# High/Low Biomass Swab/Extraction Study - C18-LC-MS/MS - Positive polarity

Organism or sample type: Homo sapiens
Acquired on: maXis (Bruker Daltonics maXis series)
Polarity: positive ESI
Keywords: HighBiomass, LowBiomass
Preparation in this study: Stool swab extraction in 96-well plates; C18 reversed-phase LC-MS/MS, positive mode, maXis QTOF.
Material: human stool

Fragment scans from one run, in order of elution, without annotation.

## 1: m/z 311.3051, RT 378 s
# Big peaks (> 50 %)
241.052; 311.304
# Mid-size peaks (15–50 %)
97.097; 99.115; 101.086; 110.104; 199.181; 207.058; 207.081; 237.108; 239.148; 253.010; 268.297; 268.786; 271.272; 273.184; 284.103; 309.176

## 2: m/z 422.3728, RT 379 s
# Big peaks (> 50 %)
422.371
# Mid-size peaks (15–50 %)
116.004; 180.045; 184.169; 233.236; 278.016; 283.035; 311.263; 321.255; 348.335; 365.106; 376.320; 377.319; 379.375; 390.158; 393.347; 409.698; 420.362

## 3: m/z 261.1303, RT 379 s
# Big peaks (> 50 %)
261.132
# Mid-size peaks (15–50 %)
184.097
# Small peaks (≤ 15 %)
119.089; 150.032; 183.099; 184.995; 185.107; 197.227; 202.116; 202.993; 204.051; 217.148; 218.974; 238.036; 238.939; 244.127; 259.112; 259.163

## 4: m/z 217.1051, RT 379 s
# Big peaks (> 50 %)
217.103
# Mid-size peaks (15–50 %)
77.940; 98.991; 133.947; 150.090; 158.082; 159.087; 160.999; 180.002; 189.085
# Small peaks (≤ 15 %)
91.052; 179.003; 193.003

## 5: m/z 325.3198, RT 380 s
# Big peaks (> 50 %)
157.988; 190.125; 282.349; 325.321
# Mid-size peaks (15–50 %)
111.098; 114.089; 128.045; 186.222; 231.031; 235.067; 237.139; 269.206; 285.280; 286.284; 298.111; 303.113; 308.296; 323.182

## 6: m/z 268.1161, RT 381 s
# Big peaks (> 50 %)
135.116; 153.126; 172.102; 177.160; 186.112; 193.122; 194.132; 208.099; 226.257; 229.218; 251.230; 268.115
# Mid-size peaks (15–50 %)
187.121; 191.102; 198.186; 210.070; 224.240; 242.131

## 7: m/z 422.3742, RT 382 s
# Big peaks (> 50 %)
422.372
# Mid-size peaks (15–50 %)
181.135; 243.100; 266.129; 331.216; 337.977; 348.344; 349.326; 350.341; 376.320; 393.346; 401.163
# Small peaks (≤ 15 %)
181.084; 289.212; 303.127; 334.318; 365.140; 397.218

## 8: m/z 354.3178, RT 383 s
# Big peaks (> 50 %)
77.003; 93.041; 99.081; 101.098; 131.093; 159.029; 228.015; 269.258; 295.187; 295.296; 296.106; 296.147; 312.032; 313.290; 331.303; 332.197; 332.299; 352.158

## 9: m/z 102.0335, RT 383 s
# Big peaks (> 50 %)
79.017; 88.024; 97.027
# Mid-size peaks (15–50 %)
91.021; 100.035

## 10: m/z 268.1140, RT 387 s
# Big peaks (> 50 %)
167.177; 171.110; 172.106; 203.140; 207.112; 209.088; 212.143; 241.073; 246.091; 253.121; 268.113
# Mid-size peaks (15–50 %)
85.104; 101.056; 142.815; 186.127; 225.127; 233.220; 254.020

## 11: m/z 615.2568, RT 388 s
# Big peaks (> 50 %)
337.107
# Mid-size peaks (15–50 %)
173.864; 248.856; 248.991; 297.075; 301.149; 335.123; 337.180; 338.102; 340.071; 387.879; 429.811; 460.870; 462.746; 483.402; 533.899; 571.972; 573.342

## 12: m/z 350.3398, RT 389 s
# Big peaks (> 50 %)
95.091; 250.125; 269.823; 330.243; 350.340
# Mid-size peaks (15–50 %)
85.106; 85.968; 111.117; 127.144; 137.016; 186.111; 196.915; 208.201; 237.112; 239.087; 287.174; 308.250; 322.321

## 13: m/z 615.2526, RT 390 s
# Big peaks (> 50 %)
337.109; 442.069
# Mid-size peaks (15–50 %)
236.038; 241.117; 253.963; 265.024; 291.190; 301.140; 307.236; 315.088; 335.123; 347.221; 349.655; 435.182; 470.822; 500.209; 531.646; 536.088

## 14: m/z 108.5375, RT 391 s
# Big peaks (> 50 %)
89.507; 98.321; 98.512
# Mid-size peaks (15–50 %)
86.508; 97.514; 100.263; 106.033
# Small peaks (≤ 15 %)
92.167; 96.081

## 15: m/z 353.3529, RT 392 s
# Big peaks (> 50 %)
353.353
# Mid-size peaks (15–50 %)
83.082; 113.076; 183.110; 202.104; 213.205; 239.041; 240.078; 268.216; 295.187; 303.044; 313.304; 331.122; 333.304; 334.241; 338.288; 350.232; 351.341

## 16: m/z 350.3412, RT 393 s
# Big peaks (> 50 %)
350.341
# Mid-size peaks (15–50 %)
239.050
# Small peaks (≤ 15 %)
107.086; 137.127; 148.981; 153.978; 161.994; 163.038; 179.789; 202.101; 214.913; 221.183; 255.117; 256.147; 325.172; 348.103; 348.177; 348.355

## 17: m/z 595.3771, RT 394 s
# Big peaks (> 50 %)
595.376
# Mid-size peaks (15–50 %)
199.097; 199.981; 224.123; 233.087; 250.943; 253.114; 268.111; 282.957; 315.183; 337.973; 381.119; 389.141; 413.101; 433.516; 469.731; 492.039; 537.483

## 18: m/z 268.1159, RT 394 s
# Big peaks (> 50 %)
186.114; 203.149; 226.134; 268.118
# Mid-size peaks (15–50 %)
80.046; 97.990; 99.079; 123.083; 170.998; 172.112; 173.024; 179.147; 199.088; 212.077; 212.141; 228.066; 240.071; 251.195

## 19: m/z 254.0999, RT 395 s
# Big peaks (> 50 %)
254.101
# Mid-size peaks (15–50 %)
87.043; 89.058; 104.855; 107.084; 109.068; 155.060; 170.105; 172.099; 172.141; 173.097; 173.128; 186.110; 194.054; 194.100; 219.136; 227.041; 239.148

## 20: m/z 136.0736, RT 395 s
# Big peaks (> 50 %)
136.075
# Mid-size peaks (15–50 %)
80.279; 131.978
# Small peaks (≤ 15 %)
98.221; 101.803

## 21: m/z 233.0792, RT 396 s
# Big peaks (> 50 %)
233.079
# Mid-size peaks (15–50 %)
87.039; 110.075; 123.097; 157.025; 172.099; 173.099; 176.118; 193.996; 203.083; 223.110
# Small peaks (≤ 15 %)
86.094; 167.946; 174.878; 179.059; 204.898; 213.080; 224.106

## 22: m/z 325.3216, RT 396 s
# Big peaks (> 50 %)
325.319
# Mid-size peaks (15–50 %)
80.943; 109.033; 113.133; 125.059; 125.099; 153.172; 187.026; 212.095; 247.236; 253.159; 259.128; 265.261; 283.263; 285.280; 323.150; 323.251
# Small peaks (≤ 15 %)
227.197

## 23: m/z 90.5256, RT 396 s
# Big peaks (> 50 %)
79.017; 88.024; 90.526
# Mid-size peaks (15–50 %)
87.507; 88.346

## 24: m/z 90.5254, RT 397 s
# Big peaks (> 50 %)
76.512; 79.016; 85.519; 88.020; 90.523

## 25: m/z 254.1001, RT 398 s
# Big peaks (> 50 %)
172.098; 254.099
# Mid-size peaks (15–50 %)
82.945; 97.970; 154.170; 155.140; 157.027; 173.099; 186.114; 194.077; 202.118; 213.014; 214.007; 239.148; 249.993
# Small peaks (≤ 15 %)
86.031; 119.928; 213.037

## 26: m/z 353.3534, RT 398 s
# Big peaks (> 50 %)
353.355
# Mid-size peaks (15–50 %)
75.048; 123.114; 128.935; 133.088; 142.060; 154.124; 165.086; 213.075; 245.082; 252.893; 254.927; 261.065; 310.357; 327.259; 331.304; 335.117; 351.359

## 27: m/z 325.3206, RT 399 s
# Big peaks (> 50 %)
325.320
# Mid-size peaks (15–50 %)
97.122; 107.082; 109.107; 121.106; 130.055; 135.121; 153.121; 181.154; 212.088; 278.099; 282.312; 285.075; 295.156; 303.182; 305.239; 323.136; 323.260

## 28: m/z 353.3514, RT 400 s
# Big peaks (> 50 %)
353.353
# Mid-size peaks (15–50 %)
331.303; 351.345
# Small peaks (≤ 15 %)
86.109; 99.062; 111.114; 117.069; 127.090; 131.093; 166.902; 232.902; 275.169; 292.950; 308.750; 313.292; 316.133; 330.778; 351.213

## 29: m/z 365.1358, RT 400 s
# Big peaks (> 50 %)
365.138
# Mid-size peaks (15–50 %)
111.121; 166.076; 172.096; 175.149; 182.153; 223.071; 243.094; 250.065; 278.159; 295.139; 308.118; 312.211; 321.123; 329.857; 350.206; 359.252; 363.243

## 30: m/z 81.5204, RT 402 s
# Big peaks (> 50 %)
79.019
# Mid-size peaks (15–50 %)
75.723

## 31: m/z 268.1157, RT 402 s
# Big peaks (> 50 %)
101.056; 172.099; 173.100; 191.999; 196.143; 220.026; 226.145
# Mid-size peaks (15–50 %)
80.950; 87.045; 135.045; 154.094; 164.213; 186.108; 210.104; 212.150; 221.139; 226.969; 240.158

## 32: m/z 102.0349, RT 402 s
# Big peaks (> 50 %)
79.019; 88.022
# Mid-size peaks (15–50 %)
80.035; 82.022; 90.000; 91.034; 97.026

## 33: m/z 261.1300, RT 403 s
# Big peaks (> 50 %)
261.130
# Mid-size peaks (15–50 %)
80.951; 172.105; 186.118; 192.008; 209.155; 213.005; 217.101; 233.157; 251.119
# Small peaks (≤ 15 %)
175.036; 177.017; 183.091; 203.101; 237.954; 241.071; 259.128

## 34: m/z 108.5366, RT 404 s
# Big peaks (> 50 %)
87.004; 98.012

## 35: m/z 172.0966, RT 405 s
# Big peaks (> 50 %)
109.033; 114.092; 172.099
# Mid-size peaks (15–50 %)
99.855
# Small peaks (≤ 15 %)
155.100

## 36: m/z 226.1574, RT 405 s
# Big peaks (> 50 %)
82.941; 83.084; 97.065; 101.951; 102.115; 115.100; 116.972; 139.111; 145.951; 162.007; 173.108; 184.118; 185.112; 186.092; 204.014; 204.051; 204.213; 212.147

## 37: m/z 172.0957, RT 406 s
# Big peaks (> 50 %)
84.959; 95.087; 114.093; 131.932; 151.890; 162.088

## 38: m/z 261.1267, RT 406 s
# Big peaks (> 50 %)
261.129
# Mid-size peaks (15–50 %)
184.097
# Small peaks (≤ 15 %)
133.088; 163.008; 168.085; 177.069; 178.995; 183.088; 189.963; 198.954; 212.100; 212.976; 217.078; 219.101; 219.964; 221.151; 244.114; 249.185

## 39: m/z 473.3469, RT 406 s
# Big peaks (> 50 %)
473.345
# Mid-size peaks (15–50 %)
121.014; 133.095; 143.998; 194.079; 225.118; 254.101; 282.202; 313.213; 326.170; 336.928; 337.016; 355.224; 366.140; 383.054; 418.257; 423.126; 470.097

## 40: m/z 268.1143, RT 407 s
# Big peaks (> 50 %)
87.043; 101.056; 109.101; 171.108; 172.096; 186.107; 201.130; 203.140; 206.078; 208.083; 209.085; 210.116; 211.111; 221.150; 224.025; 227.059; 249.144; 268.118

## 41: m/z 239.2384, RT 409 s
# Big peaks (> 50 %)
89.056; 109.112; 133.086; 149.132; 163.081; 172.097; 197.023; 198.150; 208.083
# Mid-size peaks (15–50 %)
111.843; 122.060; 158.078; 184.080; 198.032; 205.111; 216.060; 218.057; 223.095

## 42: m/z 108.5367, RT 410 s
# Big peaks (> 50 %)
97.034

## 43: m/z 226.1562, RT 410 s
# Big peaks (> 50 %)
83.084; 226.158
# Mid-size peaks (15–50 %)
99.040; 105.069; 111.121; 114.095; 125.070; 130.082; 135.975; 143.993; 147.119; 149.057; 160.991; 168.137; 184.107; 194.140; 201.969; 204.024

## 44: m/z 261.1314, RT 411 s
# Big peaks (> 50 %)
261.132
# Mid-size peaks (15–50 %)
162.009; 224.052
# Small peaks (≤ 15 %)
101.062; 109.024; 121.100; 144.005; 163.094; 164.927; 172.094; 186.114; 196.087; 197.015; 202.138; 220.135; 244.167; 259.118

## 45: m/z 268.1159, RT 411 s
# Big peaks (> 50 %)
172.100; 186.108; 205.194; 268.116
# Mid-size peaks (15–50 %)
95.079; 97.069; 101.062; 109.031; 159.137; 168.109; 172.185; 186.996; 193.127; 194.076; 209.111; 212.147; 221.157; 257.077

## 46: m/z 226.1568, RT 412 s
# Big peaks (> 50 %)
226.159
# Mid-size peaks (15–50 %)
83.088; 98.959; 107.968; 111.121; 123.077; 125.983; 135.044; 143.953; 169.165; 182.102; 184.992; 185.084; 189.134; 202.005; 207.144; 211.042; 212.109

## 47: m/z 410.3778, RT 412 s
# Big peaks (> 50 %)
107.970; 151.115; 163.107; 167.082; 200.080; 205.091; 212.121; 229.200; 292.263; 303.975; 325.143; 326.777; 357.175; 367.015; 367.183; 371.140; 408.242; 408.728

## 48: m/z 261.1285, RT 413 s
# Big peaks (> 50 %)
261.130
# Mid-size peaks (15–50 %)
87.043; 137.078; 186.116; 216.086
# Small peaks (≤ 15 %)
136.072; 146.038; 147.114; 148.092; 169.965; 177.017; 191.121; 192.148; 192.942; 219.045; 221.015; 233.187; 255.155

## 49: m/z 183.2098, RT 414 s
# Big peaks (> 50 %)
101.949; 105.033; 119.965; 125.997; 141.958; 143.993; 156.139; 159.978; 167.105; 167.148; 170.998
# Mid-size peaks (15–50 %)
84.959; 85.101; 97.966; 139.982; 159.961; 178.005

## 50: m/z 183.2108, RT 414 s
# Big peaks (> 50 %)
85.105; 97.969; 105.073; 109.097; 141.962; 143.969; 147.085; 151.156; 159.966; 162.004
# Mid-size peaks (15–50 %)
105.034; 113.966; 124.908; 178.993
# Small peaks (≤ 15 %)
180.021

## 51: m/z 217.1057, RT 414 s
# Big peaks (> 50 %)
217.106
# Mid-size peaks (15–50 %)
95.064; 111.119; 113.966; 133.968; 135.077; 151.992; 156.144; 158.078; 164.081; 170.149; 189.022; 200.167; 201.020
# Small peaks (≤ 15 %)
95.122

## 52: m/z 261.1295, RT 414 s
# Big peaks (> 50 %)
261.130
# Mid-size peaks (15–50 %)
101.060; 142.926; 155.135; 174.108; 185.095; 188.951; 191.130; 215.957; 220.953
# Small peaks (≤ 15 %)
160.986; 178.881; 219.893; 220.979; 256.049

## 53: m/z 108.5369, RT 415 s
# Big peaks (> 50 %)
98.513
# Mid-size peaks (15–50 %)
96.008; 97.518

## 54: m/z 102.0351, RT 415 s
# Big peaks (> 50 %)
88.023
# Mid-size peaks (15–50 %)
79.018; 91.028; 97.030; 100.034
# Small peaks (≤ 15 %)
88.062; 88.861; 91.105

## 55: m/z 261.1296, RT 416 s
# Big peaks (> 50 %)
261.130
# Mid-size peaks (15–50 %)
114.066; 174.983; 184.102; 186.111; 188.080; 191.039; 220.073; 220.117; 236.958; 242.130; 248.144; 259.119
# Small peaks (≤ 15 %)
125.037; 166.101; 177.077; 231.136; 245.147

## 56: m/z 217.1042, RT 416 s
# Big peaks (> 50 %)
217.107
# Mid-size peaks (15–50 %)
112.966; 134.881; 158.091; 166.987; 185.122; 193.919; 199.063; 203.137; 204.142; 206.226; 214.144
# Small peaks (≤ 15 %)
163.150; 180.130

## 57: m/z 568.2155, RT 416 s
# Big peaks (> 50 %)
337.103
# Mid-size peaks (15–50 %)
134.998; 238.107; 254.100; 321.177; 325.230; 327.230; 339.972; 340.221; 385.022; 413.283; 422.979; 431.106; 454.296; 543.372; 544.072; 545.343; 565.382

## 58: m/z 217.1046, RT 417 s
# Big peaks (> 50 %)
217.106
# Mid-size peaks (15–50 %)
80.947; 85.099; 87.041; 97.988; 112.009; 135.079; 157.966; 158.083; 175.104; 195.061; 200.086; 203.098
# Small peaks (≤ 15 %)
119.078; 130.082; 151.974; 155.110; 196.034

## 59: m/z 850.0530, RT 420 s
# Big peaks (> 50 %)
337.114; 339.118; 357.025; 431.159; 438.964; 564.767; 564.857; 661.370; 792.693; 807.997
# Mid-size peaks (15–50 %)
223.169; 364.961; 563.964; 620.236; 638.009; 666.436; 809.011; 828.940

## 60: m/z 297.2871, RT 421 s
# Big peaks (> 50 %)
174.016; 257.247; 297.288
# Mid-size peaks (15–50 %)
112.125; 133.088; 151.144; 157.132; 159.087; 160.087; 172.115; 199.167; 211.166; 215.131; 242.136; 247.246; 252.210; 256.115; 266.158

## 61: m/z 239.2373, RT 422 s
# Big peaks (> 50 %)
172.097
# Mid-size peaks (15–50 %)
84.969; 85.099; 95.049; 141.159; 142.976; 158.088; 163.076; 179.086; 186.119; 196.153; 197.116; 216.051; 221.124; 234.062
# Small peaks (≤ 15 %)
178.026

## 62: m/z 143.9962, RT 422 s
# Big peaks (> 50 %)
121.969
# Mid-size peaks (15–50 %)
102.974

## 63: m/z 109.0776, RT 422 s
# Big peaks (> 50 %)
86.507; 89.504; 97.512; 97.532; 98.288; 98.513; 109.075
# Mid-size peaks (15–50 %)
98.581; 98.901; 107.494
# Small peaks (≤ 15 %)
98.552

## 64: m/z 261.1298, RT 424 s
# Big peaks (> 50 %)
261.132
# Mid-size peaks (15–50 %)
165.093
# Small peaks (≤ 15 %)
184.098; 186.111; 195.053; 203.061; 215.070; 215.099; 219.157; 226.173; 238.988; 241.175; 244.105; 246.069

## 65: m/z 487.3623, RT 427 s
# Big peaks (> 50 %)
487.360
# Small peaks (≤ 15 %)
107.970; 121.117; 142.936; 159.082; 172.095; 245.013; 254.108; 271.138; 288.196; 311.937; 319.053; 327.712; 373.850; 377.225; 463.290; 485.224; 485.389

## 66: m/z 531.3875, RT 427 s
# Big peaks (> 50 %)
531.387
# Mid-size peaks (15–50 %)
136.070; 228.193; 233.084; 234.093; 244.876; 283.145; 314.901; 318.744; 355.041; 359.011; 362.149; 412.286; 475.085; 488.087; 505.148; 529.150; 529.379

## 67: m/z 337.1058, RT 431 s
# Big peaks (> 50 %)
337.110
# Mid-size peaks (15–50 %)
335.263
# Small peaks (≤ 15 %)
98.098; 113.070; 124.045; 125.063; 125.101; 127.086; 207.210; 210.901; 269.105; 269.193; 295.184; 295.324; 303.137; 305.218; 330.179; 335.300

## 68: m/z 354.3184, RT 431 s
# Big peaks (> 50 %)
83.086; 132.097; 286.181; 303.188; 313.296; 323.193; 331.301; 354.317
# Mid-size peaks (15–50 %)
77.005; 81.017; 101.042; 113.076; 248.251; 267.168; 311.271; 314.203; 334.237; 350.411

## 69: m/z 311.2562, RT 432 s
# Big peaks (> 50 %)
99.080; 115.077; 172.097; 194.185; 199.080; 249.280; 254.099; 266.288; 280.222; 285.179; 287.086; 295.300; 309.131; 311.255
# Mid-size peaks (15–50 %)
103.059; 169.869; 293.202

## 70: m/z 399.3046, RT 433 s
# Big peaks (> 50 %)
343.224; 399.309
# Mid-size peaks (15–50 %)
173.053; 175.144; 223.104; 233.081; 254.099; 272.945; 282.086; 286.080; 294.924; 301.141; 323.064; 341.157; 356.271; 374.192; 397.227; 397.338

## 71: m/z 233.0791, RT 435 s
# Big peaks (> 50 %)
172.098; 233.076
# Mid-size peaks (15–50 %)
97.996; 113.023; 130.084; 158.992; 173.034; 173.084; 173.102; 200.178
# Small peaks (≤ 15 %)
162.113; 175.204; 229.131

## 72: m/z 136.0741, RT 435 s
# Big peaks (> 50 %)
136.074
# Mid-size peaks (15–50 %)
117.961

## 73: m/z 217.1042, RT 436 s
# Big peaks (> 50 %)
157.077; 158.083; 217.108
# Mid-size peaks (15–50 %)
149.081; 172.097; 174.058; 184.098; 202.048
# Small peaks (≤ 15 %)
94.020

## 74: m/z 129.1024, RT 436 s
# Big peaks (> 50 %)
85.038; 129.104
